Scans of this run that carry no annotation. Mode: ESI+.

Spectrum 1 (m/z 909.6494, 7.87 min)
mz,intensity
909.642,100
613.419,13
615.422,13
906.630,12
907.589,12
907.634,12
265.960,11
533.361,11
628.286,9
905.591,9
905.638,9
233.115,9
631.400,9
887.706,8
249.149,8
572.389,8
543.391,7
629.413,7
109.075,7
336.192,7
337.111,7
133.984,7
366.193,7
449.969,7
225.140,7
546.332,7
185.085,7
389.226,7

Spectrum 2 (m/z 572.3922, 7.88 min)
mz,intensity
572.395,100
202.122,45
248.127,39
461.267,33
175.117,32
460.267,31
319.192,26
107.085,24
247.125,24
512.364,24
317.195,22
275.988,22
335.259,22
230.121,22
325.268,21
109.096,21
325.099,21
177.091,21
259.103,21
275.170,20
402.244,20
174.129,20
514.239,19
184.918,19
211.095,18
117.067,18
161.100,18
538.876,18

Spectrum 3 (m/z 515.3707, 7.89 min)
mz,intensity
261.146,100
233.114,52
515.374,18
234.118,14
513.378,14
513.416,13
259.174,9
321.239,9
311.141,9
128.952,9
161.055,9
87.936,8
235.123,8
314.221,8
217.080,8
233.149,8
259.131,8
459.237,8
232.951,8
341.202,8
512.352,8
158.962,8
133.108,8
262.147,8
95.046,7
399.286,7
403.325,7
135.116,7

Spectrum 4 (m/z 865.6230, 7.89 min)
mz,intensity
865.620,100
863.582,14
861.561,7
659.428,7
862.570,6
648.476,6
569.356,6
553.295,6
515.674,5
329.225,5
735.810,5
649.515,5
334.208,5
861.612,5
226.113,5
471.211,5
571.354,5
613.416,5
203.064,5
210.962,5
411.238,5
798.618,5
229.125,4
381.230,4
582.404,4
613.304,4
447.244,4
596.433,4

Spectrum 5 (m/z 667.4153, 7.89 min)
mz,intensity
599.425,100
600.433,55
665.470,43
621.419,27
664.480,26
601.435,23
664.446,14
323.134,13
387.257,13
622.415,12
540.826,12
599.503,10
417.216,10
107.084,10
158.965,10
322.173,10
117.079,10
564.396,10
177.128,9
233.045,9
351.202,9
104.992,9
233.103,9
303.275,9
377.307,9
447.198,9
203.110,9
582.424,9

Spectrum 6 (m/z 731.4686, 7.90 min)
mz,intensity
731.474,100
729.506,51
599.427,48
401.236,44
263.168,36
535.342,32
577.397,31
477.273,30
575.396,29
454.256,28
600.423,27
403.252,26
417.218,25
477.360,25
311.124,25
307.152,24
319.225,24
267.155,23
700.805,23
379.225,21
551.701,21
163.067,21
378.877,21
317.143,20
447.205,20
187.142,20
447.239,20
665.507,20

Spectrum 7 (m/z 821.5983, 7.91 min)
mz,intensity
821.595,100
819.558,10
517.373,7
479.356,6
536.295,5
657.404,5
349.271,5
483.382,5
689.503,5
818.533,5
489.285,5
818.428,4
818.581,4
223.196,4
319.143,4
312.138,4
569.319,4
447.265,4
558.170,4
676.925,4
801.510,4
362.943,4
817.551,4
611.420,3
237.113,3
241.147,3
261.011,3
365.139,3

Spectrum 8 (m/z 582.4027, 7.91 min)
mz,intensity
582.404,100
517.391,4
515.378,4
579.408,4
518.387,3
267.150,2
443.303,2
580.412,2
580.902,2
507.659,2
175.144,2
363.209,2
374.343,2
301.153,2
580.456,2
247.168,2
152.111,2
261.143,1
109.100,1
161.138,1
211.142,1
373.274,1
385.233,1
399.723,1
553.482,1
185.131,1
237.165,1
351.265,1

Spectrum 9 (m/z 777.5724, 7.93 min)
mz,intensity
777.569,100
775.533,16
775.589,8
774.533,7
485.289,5
773.557,4
320.193,4
259.847,4
503.324,4
517.259,4
447.308,4
255.071,4
645.423,4
194.082,4
547.376,4
775.968,4
119.057,3
149.097,3
499.263,3
181.929,3
187.079,3
343.262,3
351.218,3
392.360,3
520.317,3
584.476,3
275.206,3
313.303,3

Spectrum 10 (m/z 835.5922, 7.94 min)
mz,intensity
835.590,100
833.562,35
647.483,24
833.628,23
832.588,21
579.346,20
337.116,15
523.329,13
353.235,12
577.394,12
158.992,12
717.473,12
383.174,12
758.010,12
115.893,11
158.964,11
245.126,11
259.053,11
425.108,11
599.452,11
152.116,11
250.119,11
391.250,11
533.393,11
226.950,11
364.244,11
505.371,11
125.100,10

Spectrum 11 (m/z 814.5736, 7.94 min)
mz,intensity
814.570,100
503.343,7
679.469,7
226.958,5
658.481,5
786.531,5
587.417,5
269.911,5
357.246,5
153.089,5
184.078,5
472.901,5
430.911,4
663.296,4
617.449,4
484.412,4
812.553,4
331.234,4
429.276,4
444.323,4
333.207,4
609.441,4
489.260,4
305.048,4
353.128,4
651.002,4
263.114,4
305.131,4

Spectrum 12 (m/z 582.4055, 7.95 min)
mz,intensity
582.405,100
579.406,2
580.411,2
329.142,1
414.403,1
372.108,1
577.407,1
205.081,1
151.112,1
247.131,1
555.993,1
579.909,1
517.420,1
249.119,1
343.181,1
350.752,1
538.388,1
576.351,1
389.906,1
396.366,1
295.108,1
133.104,1
312.311,1

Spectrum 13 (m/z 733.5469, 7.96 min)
mz,intensity
733.546,100
731.509,12
401.226,5
729.528,5
263.120,5
393.291,5
377.222,5
233.078,4
478.359,4
577.392,4
730.570,4
319.181,3
91.051,3
447.293,3
267.166,3
731.003,3
219.056,3
645.445,3
686.463,3
234.164,3
443.343,3
647.470,3
463.337,3
163.070,3
477.346,3
267.130,3
418.228,3
479.254,3

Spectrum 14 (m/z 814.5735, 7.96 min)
mz,intensity
814.572,100
811.558,12
812.558,10
633.481,9
362.924,8
365.141,7
749.507,7
533.376,7
493.336,7
533.272,6
403.210,6
390.220,5
543.408,5
810.578,5
184.081,5
495.299,5
515.354,5
562.294,5
771.517,5
205.195,5
279.242,5
435.303,5
505.391,5
450.223,5
725.658,5
221.095,5
337.110,5
403.014,5

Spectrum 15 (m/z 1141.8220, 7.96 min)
mz,intensity
1141.819,100
265.966,11
1139.800,10
763.819,7
184.105,7
633.415,7
252.884,7
334.172,6
403.150,6
953.501,6
643.460,6
347.149,6
533.385,6
635.469,6
549.393,6
887.494,6
273.286,6
289.106,6
471.289,6
693.598,6
365.057,5
860.139,5
477.257,5
226.953,5
401.232,5
405.153,5
497.279,5
517.392,5

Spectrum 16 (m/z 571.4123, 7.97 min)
mz,intensity
317.173,100
315.155,81
487.324,53
569.378,53
569.875,52
569.453,46
316.155,41
569.317,41
318.176,39
287.128,38
55.076,37
289.245,37
501.351,36
174.153,34
503.348,33
546.400,31
352.911,31
166.834,30
243.146,29
255.157,29
485.321,29
310.823,28
479.753,28
273.184,28
123.029,27
173.152,27
215.029,27
377.297,27

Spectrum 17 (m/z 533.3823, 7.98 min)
mz,intensity
533.382,100
531.361,3
341.264,3
379.329,3
253.146,3
201.161,3
249.110,3
181.052,2
249.154,2
531.521,2
355.159,2
251.132,2
360.904,2
188.862,2
265.703,2
288.311,2
282.306,2
408.810,2
275.169,2
382.905,2
123.060,2
292.051,2
383.364,2
107.083,2
119.085,2
209.117,2
226.945,2
375.289,2

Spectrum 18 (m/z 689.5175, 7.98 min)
mz,intensity
689.515,100
687.476,11
433.215,10
267.123,7
671.451,6
405.230,5
533.377,5
361.239,5
158.962,5
241.088,4
133.097,4
349.709,4
362.242,4
579.471,4
645.366,3
349.202,3
552.397,3
686.455,3
259.129,3
391.216,3
419.228,3
269.137,3
403.049,3
507.388,3
142.056,3
513.148,3
583.917,3
364.259,3

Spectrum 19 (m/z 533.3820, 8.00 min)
mz,intensity
533.382,100
249.107,5
250.119,3
251.116,3
531.365,3
196.859,2
531.396,2
274.909,2
236.901,2
280.169,2
134.069,2
238.029,2
263.797,2
279.158,2
249.141,2
181.101,2
219.094,2
432.685,2
221.112,2
401.765,2
479.452,2
112.021,2
312.265,2
358.047,2
453.303,2
187.142,2
447.362,2
221.071,2

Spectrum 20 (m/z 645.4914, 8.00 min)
mz,intensity
645.493,100
643.464,11
401.231,6
318.171,6
363.214,5
347.219,5
361.193,5
391.260,4
445.325,4
643.390,4
643.125,4
496.419,4
642.482,4
129.991,4
643.968,4
582.520,4
258.982,4
268.208,4
348.264,4
433.340,4
159.113,3
334.210,3
582.385,3
137.134,3
122.067,3
125.051,3
291.121,3
466.346,3

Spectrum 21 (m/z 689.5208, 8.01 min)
mz,intensity
267.120,100
687.477,97
686.438,72
433.226,66
404.251,56
431.281,56
407.245,52
361.236,50
307.170,48
149.097,43
434.218,42
657.439,41
249.146,40
328.104,40
335.183,40
169.107,38
322.170,38
416.319,38
434.292,38
123.119,38
457.327,38
245.819,37
256.221,37
602.704,37
110.934,36
191.101,36
295.151,36
323.169,36

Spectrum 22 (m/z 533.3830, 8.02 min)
mz,intensity
533.382,100
249.113,6
223.128,3
250.111,3
250.201,3
336.244,3
274.817,3
487.418,3
280.150,2
281.076,2
463.333,2
531.379,2
531.438,2
158.900,2
531.295,2
178.874,2
215.793,2
249.170,2
363.785,2
237.110,2
109.063,2
135.079,2
413.666,2
446.329,2
509.790,2
330.999,2
449.325,2
128.961,2

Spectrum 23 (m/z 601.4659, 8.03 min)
mz,intensity
601.465,100
599.444,11
345.203,11
533.382,9
599.394,6
343.183,6
599.960,5
158.966,5
333.163,5
365.132,5
353.951,4
276.160,4
437.305,4
233.207,4
599.900,4
539.778,4
598.422,4
327.201,4
597.902,4
375.198,4
526.350,4
139.070,4
265.969,4
488.161,4
545.410,4
161.136,3
169.868,3
203.067,3

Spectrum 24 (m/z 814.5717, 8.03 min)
mz,intensity
814.576,100
812.566,5
811.570,5
226.950,5
786.551,4
812.510,3
487.296,3
186.129,3
229.123,3
285.302,3
349.197,3
811.381,3
191.104,3
501.096,3
533.370,3
266.959,3
335.224,3
261.150,3
767.456,3
173.165,3
275.170,3
365.133,3
791.862,3
280.269,3
366.057,3
529.415,3
613.438,3
307.142,2

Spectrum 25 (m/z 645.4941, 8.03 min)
mz,intensity
643.450,100
209.079,44
391.242,33
389.227,31
385.232,27
527.413,24
392.254,23
317.176,23
347.219,23
613.286,21
198.094,20
172.911,19
525.839,19
601.471,19
204.066,19
461.345,19
440.288,18
642.464,18
135.112,17
208.105,17
345.225,17
347.145,17
554.410,17
172.828,17
250.109,17
129.992,17
195.100,17
643.374,17

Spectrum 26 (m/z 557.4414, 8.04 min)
mz,intensity
557.440,100
303.158,6
301.142,6
554.573,5
151.114,5
319.225,5
139.109,4
111.082,4
554.343,4
105.068,4
277.134,4
198.189,4
84.914,4
161.057,4
201.029,4
254.268,4
415.293,4
249.105,4
388.399,4
554.236,4
112.084,3
304.163,3
416.327,3
191.109,3
255.223,3
417.911,3
418.724,3
157.105,3

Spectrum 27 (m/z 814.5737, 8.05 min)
mz,intensity
814.572,100
533.382,6
477.352,5
534.391,4
231.080,4
545.373,4
647.462,4
369.072,4
529.355,4
549.569,3
226.950,3
150.114,3
293.143,3
812.588,3
506.379,3
812.179,3
457.302,3
615.424,3
787.024,3
109.881,3
333.188,3
401.240,3
491.302,3
337.110,3
573.390,3
722.506,3
305.135,3
365.148,3

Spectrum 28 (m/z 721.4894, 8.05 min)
mz,intensity
721.490,100
719.509,44
227.128,22
533.383,20
719.389,16
193.091,15
125.097,14
226.954,14
515.363,13
703.483,13
158.965,12
659.471,12
561.388,12
718.469,12
211.091,12
437.214,11
401.226,11
534.383,11
200.950,11
661.448,10
151.111,10
177.846,9
371.272,9
462.267,9
464.258,9
536.476,9
249.148,9
526.395,9

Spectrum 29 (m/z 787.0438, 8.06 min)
mz,intensity
787.040,100
783.526,13
226.952,12
783.570,10
419.236,9
784.522,9
533.377,9
277.215,8
549.187,8
433.219,8
535.387,7
735.989,7
783.880,7
785.211,7
766.172,7
303.168,7
505.321,7
261.082,6
591.669,6
331.187,6
365.148,6
327.082,6
727.459,6
784.570,6
86.975,6
518.401,6
499.891,6
307.164,6

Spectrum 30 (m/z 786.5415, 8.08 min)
mz,intensity
786.545,100
365.138,17
783.521,12
783.582,8
535.385,7
531.298,7
268.162,7
784.143,6
261.255,6
414.167,6
649.454,6
784.536,5
205.089,5
268.996,5
498.942,5
708.930,5
765.747,5
381.358,5
184.080,5
235.163,5
263.132,5
352.104,5
724.554,5
319.193,5
350.163,5
388.238,5
300.198,5
311.141,5

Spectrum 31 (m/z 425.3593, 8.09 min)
mz,intensity
425.359,100
237.161,8
301.212,7
225.160,7
325.289,6
371.654,6
257.208,6
309.249,5
411.388,5
422.863,5
173.133,5
201.127,5
174.128,5
187.150,5
149.094,5
329.401,5
271.202,5
321.170,5
152.147,5
357.136,5
301.294,5
423.329,5
107.084,4
157.109,4
238.919,4
366.188,4
384.688,4
423.280,4

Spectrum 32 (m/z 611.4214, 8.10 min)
mz,intensity
611.423,100
609.426,20
609.086,18
608.746,15
608.459,10
609.806,6
609.751,4
359.186,4
608.422,4
609.518,4
535.281,3
270.080,3
229.164,3
609.334,3
163.120,3
247.139,3
366.135,3
384.887,3
476.386,3
129.022,3
475.310,3
453.378,3
249.153,2
441.730,2
475.779,2
226.947,2
278.182,2
603.752,2

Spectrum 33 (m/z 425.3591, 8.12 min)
mz,intensity
425.358,100
173.134,20
175.115,18
147.080,16
411.357,14
142.078,13
147.120,13
123.116,12
393.349,12
185.134,12
160.094,11
119.087,11
131.088,11
133.103,11
157.107,11
411.488,11
187.117,11
367.319,10
326.678,10
93.064,10
169.091,10
228.024,10
314.055,10
55.978,10
159.085,10
167.083,10
211.150,10
163.152,10

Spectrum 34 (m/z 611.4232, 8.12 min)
mz,intensity
611.424,100
608.748,9
609.421,8
609.086,7
609.744,3
608.457,2
608.334,2
233.121,1
263.071,1
555.752,1
412.214,1
427.698,1
606.374,1
185.107,1
317.158,1
538.165,1
604.603,1
608.276,1
199.103,1
170.135,1
210.134,1
296.944,1
252.081,1
451.319,1
151.109,1
381.190,1
604.515,1
121.021,1

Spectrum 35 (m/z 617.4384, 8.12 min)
mz,intensity
617.434,100
333.166,41
361.199,33
615.421,33
335.185,16
615.457,15
614.439,13
359.181,12
334.175,10
362.207,10
478.370,9
607.364,9
231.115,9
195.104,9
123.126,8
133.126,8
249.178,8
233.179,8
419.313,8
375.158,7
83.118,7
317.170,7
571.433,7
289.181,7
547.407,7
364.235,7
424.353,7
235.086,7

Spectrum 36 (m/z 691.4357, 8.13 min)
mz,intensity
691.439,100
205.084,74
689.458,54
251.088,39
688.443,25
631.402,21
252.096,19
189.097,18
632.435,16
688.488,16
633.447,15
632.402,15
687.447,14
177.092,14
520.288,14
407.210,14
623.454,14
159.077,13
621.460,13
672.451,13
161.096,13
351.052,13
195.103,12
187.070,12
363.246,12
447.284,12
671.459,12
106.081,11

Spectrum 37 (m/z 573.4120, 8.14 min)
mz,intensity
317.172,100
318.178,25
573.413,21
319.177,8
571.462,6
571.430,5
315.152,5
207.102,4
291.154,4
571.398,4
141.088,4
316.891,3
486.342,3

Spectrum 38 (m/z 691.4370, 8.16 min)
mz,intensity
689.454,100
691.444,48
233.079,38
689.489,38
251.092,35
631.420,30
688.499,28
361.228,27
252.092,24
347.172,22
205.087,20
571.416,20
409.222,19
215.066,19
234.087,18
216.918,17
295.244,17
673.515,17
628.459,16
406.218,15
261.124,15
127.077,15
352.201,15
410.234,15
349.195,14
239.168,14
121.030,14
215.997,14

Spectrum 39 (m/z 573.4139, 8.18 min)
mz,intensity
317.172,100
318.176,17
573.416,12
319.180,6

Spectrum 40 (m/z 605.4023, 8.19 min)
mz,intensity
605.407,100
603.420,88
225.076,58
493.279,43
179.065,35
333.167,31
347.213,30
602.406,29
158.960,24
349.206,24
151.077,23
267.152,18
602.440,18
226.951,18
111.151,17
179.087,17
433.254,17
261.130,16
528.230,16
596.612,16
369.289,16
123.047,15
295.191,15
334.179,15
388.277,15
209.078,15
269.104,15
395.750,14

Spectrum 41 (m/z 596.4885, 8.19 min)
mz,intensity
317.172,100
593.459,26
594.441,24
315.155,19
318.177,19
543.391,17
535.871,16
573.932,14
242.984,14
263.155,14
146.106,13
262.253,13
325.189,13
226.948,13
503.367,13
263.236,12
473.047,12
161.105,12
185.104,12
192.103,12
225.175,12
233.118,12
308.171,12
345.235,12
450.370,12
139.074,11
312.300,11
320.858,11

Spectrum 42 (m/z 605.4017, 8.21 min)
mz,intensity
605.400,100
603.414,37
603.441,30
603.425,29
493.273,28
161.057,28
225.072,24
179.074,24
545.379,23
207.067,22
133.064,21
347.226,20
602.429,19
208.066,18
189.050,17
321.123,17
494.272,15
105.071,14
181.092,13
547.391,12
322.182,12
433.259,12
337.093,11
347.203,11
162.975,10
319.159,10
381.154,10
537.401,10

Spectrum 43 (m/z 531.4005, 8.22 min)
mz,intensity
275.163,100
531.394,52
276.174,20
261.147,11
529.375,9
132.023,8
159.115,8
238.068,8
198.861,8
486.358,7
140.034,7
226.945,7
485.347,7
121.126,7
265.107,7
233.145,6
240.964,6
251.132,6
143.025,6
205.807,6
264.259,6
216.222,6
453.959,6
262.154,6
376.870,6
457.410,6
249.141,6
316.803,6

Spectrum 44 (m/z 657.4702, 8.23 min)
mz,intensity
657.467,100
401.230,53
233.076,24
211.095,24
655.449,19
402.226,18
399.218,16
377.194,15
254.889,15
469.399,13
213.099,13
501.389,13
95.048,13
368.204,13
461.356,13
175.151,12
506.127,12
122.062,11
345.177,11
372.782,11
139.118,11
161.128,11
431.217,11
654.357,11
185.012,11
275.154,11
357.271,11
385.238,11

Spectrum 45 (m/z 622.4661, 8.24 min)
mz,intensity
622.466,100
335.182,31
620.453,28
226.954,18
619.455,18
240.955,14
317.171,13
336.188,13
302.206,11
179.096,11
580.344,11
519.405,11
243.123,11
191.926,10
176.150,10
177.127,10
286.141,10
393.210,10
127.033,10
334.171,10
577.334,10
95.087,9
554.379,9
172.164,9
291.158,9
357.324,9
158.961,9
551.434,9

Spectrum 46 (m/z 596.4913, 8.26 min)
mz,intensity
317.171,100
594.420,49
226.957,27
119.091,15
125.060,15
277.179,15
318.183,15
349.248,14
547.798,14
594.464,14
109.027,14
95.052,13
117.099,13
159.122,13
308.174,13
124.123,13
185.892,13
315.177,13
594.738,13
146.104,12
158.957,12
195.098,12
293.176,12
315.110,12
559.283,12
151.111,12
217.167,12
319.186,12

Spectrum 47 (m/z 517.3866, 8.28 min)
mz,intensity
233.115,100
517.386,32
234.116,18
235.126,5
515.363,5
105.000,4
109.104,3

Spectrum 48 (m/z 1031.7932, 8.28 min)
mz,intensity
517.384,100
233.114,87
537.394,44
518.389,30
535.393,22
234.119,16
519.400,13
1029.734,12
226.952,11
538.399,11
1029.692,11
1027.715,10
1029.804,7
193.121,6
1028.764,6
1028.631,6
231.218,6
536.408,6
129.988,6
158.963,5
1028.713,5
863.601,5
81.914,5
189.091,5
349.188,5
409.240,5
226.882,5
367.053,5

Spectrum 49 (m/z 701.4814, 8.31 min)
mz,intensity
701.491,100
699.483,49
226.952,41
262.257,38
417.228,31
320.150,30
528.327,29
641.456,28
274.143,26
419.236,23
640.467,22
263.254,21
631.440,21
158.965,20
147.098,19
261.146,19
420.251,17
421.253,17
228.142,16
362.921,15
418.224,15
429.276,14
120.986,13
654.454,13
346.233,12
349.189,12
302.147,12
138.053,12

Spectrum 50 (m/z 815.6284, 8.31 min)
mz,intensity
813.529,100
261.133,77
813.578,70
321.129,69
206.081,66
323.195,58
403.234,58
473.356,57
515.338,57
676.474,57
367.238,55
475.373,52
755.126,51
233.108,50
419.218,50
517.376,50
557.446,50
132.135,49
461.246,49
184.882,48
813.413,47
385.165,46
389.194,45
532.346,45
771.513,45
814.069,45
317.111,44
378.176,44

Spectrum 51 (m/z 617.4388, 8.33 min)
mz,intensity
617.438,100
333.167,30
615.429,12
335.174,7
334.173,6
363.211,4
361.198,4
315.155,4
527.416,3
615.925,3
361.229,3
178.137,3
411.356,3
331.147,3
300.253,3
597.317,3
485.339,3
615.526,2
99.046,2
541.844,2
289.187,2
394.805,2
432.358,2
211.992,2
240.992,2
461.358,2
489.360,2
547.459,2

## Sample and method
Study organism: Homo sapiens
Mass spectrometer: maXis
Study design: Swab samples were collected from a laptop surface and analysed by LC-MS/MS to profile surface chemistry.
Preparation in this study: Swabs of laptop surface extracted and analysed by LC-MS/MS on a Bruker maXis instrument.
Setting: laptop surface
Material: laptop surface swab
Project: laptop v3
